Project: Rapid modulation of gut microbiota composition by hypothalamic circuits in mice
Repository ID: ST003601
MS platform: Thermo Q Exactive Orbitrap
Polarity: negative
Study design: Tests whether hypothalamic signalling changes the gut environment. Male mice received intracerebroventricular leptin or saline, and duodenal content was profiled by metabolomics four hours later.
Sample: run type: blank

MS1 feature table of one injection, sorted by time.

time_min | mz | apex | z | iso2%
15.92 | 136.9110 | 4.0e4 | - | -
15.92 | 163.8740 | 3.2e4 | - | -
15.92 | 177.9065 | 3.2e4 | - | -
15.92 | 270.9920 | 3.1e4 | - | -
15.97 | 243.8992 | 2.1e5 | - | -
15.97 | 122.8955 | 8.4e4 | - | -
15.97 | 146.9614 | 8.1e4 | - | -
15.97 | 148.9508 | 6.1e4 | - | -
15.97 | 115.0414 | 5.7e4 | - | -
15.97 | 117.0571 | 4.1e4 | - | -
15.97 | 311.9438 | 3.3e4 | - | -
15.97 | 208.9618 | 2.9e4 | - | -
15.97 | 289.0677 | 2.9e4 | - | -
16.03 | 91.0196 | 8.2e4 | - | -
16.03 | 116.9086 | 4.0e4 | - | -
16.03 | 134.0010 | 3.0e4 | - | -
16.03 | 260.9158 | 2.9e4 | - | -
16.08 | 310.1637 | 4.0e4 | - | -
16.13 | 467.3013 | 5.0e4 | - | -
16.13 | 152.9971 | 4.6e4 | - | -
16.13 | 247.0479 | 4.2e4 | - | -
16.19 | 221.0326 | 2.3e5 | - | -
16.19 | 199.0509 | 2.0e5 | - | -
16.19 | 299.0483 | 1.7e5 | - | -
16.19 | 262.9980 | 1.3e5 | - | -
16.19 | 162.0775 | 1.0e5 | - | -
16.19 | 316.0388 | 9.9e4 | - | -
16.19 | 228.9827 | 7.8e4 | - | -
16.19 | 154.0634 | 7.5e4 | - | -
16.19 | 306.0097 | 7.0e4 | - | -
16.19 | 330.9857 | 3.6e4 | - | -
16.19 | 277.0537 | 3.5e4 | - | -
16.24 | 333.0288 | 6.6e4 | - | -
16.24 | 246.9877 | 6.2e4 | - | -
16.24 | 289.0193 | 5.3e4 | - | -
16.29 | 248.9220 | 1.3e5 | - | -
16.29 | 104.0363 | 7.5e4 | - | -
16.29 | 188.9340 | 5.1e4 | - | -
16.29 | 190.0189 | 4.6e4 | - | -
16.29 | 90.9116 | 3.9e4 | - | -
16.29 | 84.9437 | 3.6e4 | - | -
16.29 | 310.9317 | 3.1e4 | - | -
16.35 | 241.8993 | 1.2e5 | - | -
16.35 | 327.2334 | 3.9e4 | - | -
16.35 | 181.9482 | 2.8e4 | - | -
16.40 | 125.0258 | 5.1e4 | - | -
16.46 | 423.2757 | 5.5e4 | - | -
16.46 | 124.0416 | 5.2e4 | - | -
16.46 | 193.0362 | 4.8e4 | - | -
16.51 | 182.1101 | 2.3e5 | - | -
16.51 | 219.0899 | 1.6e5 | - | -
16.51 | 319.0878 | 1.6e5 | - | -
16.51 | 309.1041 | 1.0e5 | - | -
16.51 | 329.0431 | 8.7e4 | - | -
16.51 | 185.0132 | 8.4e4 | - | -
16.51 | 262.9895 | 7.9e4 | - | -
16.51 | 267.0738 | 5.8e4 | - | -
16.51 | 195.0519 | 5.2e4 | - | -
16.51 | 72.9933 | 5.1e4 | - | -
16.57 | 241.0717 | 1.2e5 | - | -
16.57 | 203.9373 | 9.2e4 | - | -
16.57 | 88.0046 | 6.2e4 | - | -
16.57 | 273.1441 | 5.9e4 | - | -
16.57 | 109.0420 | 5.6e4 | - | -
16.57 | 82.9467 | 3.9e4 | - | -
16.57 | 159.0786 | 3.3e4 | - | -
16.62 | 136.0527 | 2.7e4 | - | -
16.67 | 90.9814 | 1.9e5 | - | -
16.67 | 194.0830 | 6.1e4 | - | -
16.67 | 114.9911 | 4.2e4 | - | -
16.67 | 164.9485 | 3.4e4 | - | -
16.73 | 243.8993 | 1.6e5 | - | -
16.73 | 197.8905 | 9.6e4 | - | -
16.73 | 166.8342 | 8.6e4 | - | -
16.73 | 192.0675 | 5.9e4 | - | -
16.73 | 134.0505 | 5.1e4 | - | -
16.73 | 179.0574 | 4.9e4 | - | -
16.73 | 175.9697 | 4.1e4 | - | -
16.73 | 143.0361 | 3.5e4 | - | -
16.78 | 170.8718 | 1.2e5 | - | -
16.78 | 182.9977 | 1.1e5 | - | -
16.78 | 209.9496 | 1.0e5 | - | -
16.78 | 180.9006 | 9.5e4 | - | -
16.78 | 144.0314 | 6.6e4 | - | -
16.78 | 172.8687 | 6.1e4 | - | -
16.78 | 171.0787 | 6.0e4 | - | -
16.78 | 255.9221 | 5.0e4 | - | -
16.78 | 155.8754 | 5.0e4 | - | -
16.78 | 275.9058 | 4.6e4 | - | -
16.78 | 159.0674 | 4.5e4 | - | -
16.78 | 174.0418 | 4.0e4 | - | -
16.78 | 119.0362 | 3.8e4 | - | -
16.78 | 228.0646 | 2.8e4 | - | -
16.78 | 146.0294 | 2.6e4 | - | -
16.83 | 229.0049 | 8.2e4 | - | -
16.89 | 236.9535 | 7.3e4 | - | -
16.89 | 84.0097 | 4.2e4 | - | -
16.89 | 183.0053 | 3.6e4 | - | -
16.89 | 118.9054 | 3.4e4 | - | -
16.89 | 403.3071 | 3.4e4 | - | -
16.94 | 273.0201 | 1.9e5 | - | -
16.94 | 221.1004 | 8.2e4 | - | -
16.94 | 313.9309 | 8.0e4 | - | -
16.94 | 187.9425 | 4.9e4 | - | -
16.99 | 299.0425 | 9.9e4 | - | -
16.99 | 232.9320 | 5.8e4 | - | -
16.99 | 137.0369 | 4.0e4 | - | -
16.99 | 286.9119 | 3.9e4 | - | -
17.05 | 146.9611 | 6.1e4 | - | -
17.05 | 117.0571 | 5.1e4 | - | -
17.05 | 295.2280 | 3.2e4 | - | -
17.05 | 170.0469 | 2.0e4 | - | -
17.10 | 146.9740 | 6.3e4 | - | -
17.10 | 159.9875 | 4.8e4 | - | -
17.10 | 450.2859 | 2.9e4 | - | -
17.15 | 144.0678 | 7.4e4 | - | -
17.15 | 129.0329 | 5.0e4 | - | -
17.15 | 136.0358 | 4.3e4 | - | -
17.15 | 289.0678 | 3.6e4 | - | -
17.15 | 134.0010 | 3.4e4 | - | -
17.21 | 248.9604 | 1.5e5 | - | -
17.21 | 214.9540 | 6.6e4 | - | -
17.21 | 316.9482 | 5.7e4 | - | -
17.21 | 188.9340 | 3.6e4 | - | -
17.21 | 116.9085 | 3.1e4 | - | -
17.21 | 178.9781 | 2.5e4 | - | -
17.26 | 235.9265 | 1.4e5 | - | -
17.26 | 107.9951 | 7.3e4 | - | -
17.26 | 299.9193 | 7.0e4 | - | -
17.26 | 209.9197 | 5.3e4 | - | -
17.26 | 136.9111 | 4.6e4 | - | -
17.26 | 164.9580 | 4.1e4 | - | -
17.26 | 192.9595 | 3.8e4 | - | -
17.26 | 126.0210 | 2.7e4 | - | -
17.31 | 130.0885 | 4.9e4 | - | -
17.31 | 226.9097 | 4.3e4 | - | -
17.31 | 170.8343 | 3.9e4 | - | -
17.31 | 159.0787 | 3.6e4 | - | -
17.37 | 210.8678 | 4.5e4 | - | -
17.37 | 69.0095 | 3.9e4 | - | -
17.37 | 292.9864 | 3.6e4 | - | -
17.42 | 135.9220 | 4.9e4 | - | -
17.42 | 139.0050 | 2.6e4 | - | -
17.48 | 147.9642 | 8.7e4 | - | -
17.48 | 238.9320 | 5.0e4 | - | -
17.48 | 264.9343 | 4.7e4 | - | -
17.53 | 182.9979 | 9.3e4 | - | -
17.53 | 181.9386 | 7.3e4 | - | -
17.53 | 181.9482 | 5.2e4 | - | -
17.53 | 88.9886 | 4.6e4 | - | -
17.53 | 82.9467 | 3.7e4 | - | -
17.53 | 299.9311 | 3.1e4 | - | -
17.58 | 91.0231 | 7.3e4 | - | -
17.58 | 453.2863 | 4.0e4 | - | -
17.58 | 299.9191 | 3.5e4 | - | -
17.64 | 104.9550 | 7.8e4 | - | -
17.64 | 146.9246 | 4.4e4 | - | -
17.64 | 177.9065 | 4.1e4 | - | -
17.64 | 394.8912 | 3.5e4 | - | -
17.64 | 84.9437 | 3.3e4 | - | -
17.69 | 224.9998 | 7.4e4 | - | -
17.69 | 201.1250 | 4.0e4 | - | -
17.74 | 94.0122 | 7.5e4 | - | -
17.74 | 130.9934 | 6.6e4 | - | -
17.74 | 162.9835 | 3.2e4 | - | -
17.74 | 260.9160 | 3.0e4 | - | -
17.80 | 265.9504 | 9.2e4 | - | -
17.80 | 104.0363 | 5.9e4 | - | -
17.80 | 172.8311 | 3.0e4 | - | -
17.85 | 154.0587 | 3.8e4 | - | -
17.85 | 168.8372 | 3.6e4 | - | -
17.85 | 182.8975 | 3.6e4 | - | -
17.85 | 171.0786 | 3.3e4 | - | -
17.85 | 175.9696 | 2.9e4 | - | -
17.90 | 91.9908 | 8.1e4 | - | -
17.96 | 142.0520 | 1.8e5 | - | -
17.96 | 228.9990 | 1.6e5 | - | -
17.96 | 92.0107 | 9.2e4 | - | -
17.96 | 136.0358 | 5.8e4 | - | -
17.96 | 187.0985 | 4.0e4 | - | -
17.96 | 257.9188 | 3.6e4 | - | -
17.96 | 185.0575 | 3.2e4 | - | -
17.96 | 159.9874 | 3.0e4 | - | -
17.96 | 401.8990 | 2.9e4 | - | -
17.96 | 164.9283 | 2.7e4 | - | -
18.06 | 182.9976 | 9.2e4 | - | -
18.06 | 326.9034 | 8.4e4 | - | -
18.06 | 206.9224 | 5.4e4 | - | -
18.06 | 195.0519 | 4.7e4 | - | -
18.06 | 292.9866 | 3.9e4 | - | -
18.06 | 340.8996 | 3.3e4 | - | -
18.12 | 313.2384 | 8.2e4 | - | -
18.12 | 170.9453 | 6.4e4 | - | -
18.17 | 259.8158 | 6.4e4 | - | -
18.17 | 197.8085 | 5.4e4 | - | -
18.17 | 213.9113 | 4.4e4 | - | -
18.17 | 453.3050 | 3.8e4 | - | -
18.17 | 173.9665 | 3.0e4 | - | -
18.17 | 190.0189 | 2.8e4 | - | -
18.22 | 187.9351 | 5.5e4 | - | -
